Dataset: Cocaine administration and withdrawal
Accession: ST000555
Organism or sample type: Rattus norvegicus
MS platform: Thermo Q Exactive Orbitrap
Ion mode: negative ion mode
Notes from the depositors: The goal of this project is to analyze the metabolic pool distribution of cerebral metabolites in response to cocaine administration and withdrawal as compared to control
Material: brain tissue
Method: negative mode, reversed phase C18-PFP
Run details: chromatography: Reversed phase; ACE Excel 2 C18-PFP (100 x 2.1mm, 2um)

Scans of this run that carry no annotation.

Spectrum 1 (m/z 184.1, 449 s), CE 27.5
89.0  24%; 97.0  9%; 100.6  12%; 123.2  8%; 125.2  12%; 139.0  100%; 140.1  15%; 141.1  11%; 165.0  80%; 166.2  17%

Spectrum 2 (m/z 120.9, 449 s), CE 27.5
77.0  4%; 92.9  1%; 121.0  100%

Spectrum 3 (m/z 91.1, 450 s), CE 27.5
58.9  5%; 71.0  7%; 88.9  2%; 90.9  100%

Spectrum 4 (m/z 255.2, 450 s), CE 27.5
209.1  6%; 211.1  37%; 232.0  14%; 233.1  16%; 235.9  13%; 237.0  100%; 238.0  18%; 241.3  7%; 246.9  18%; 255.4  24%
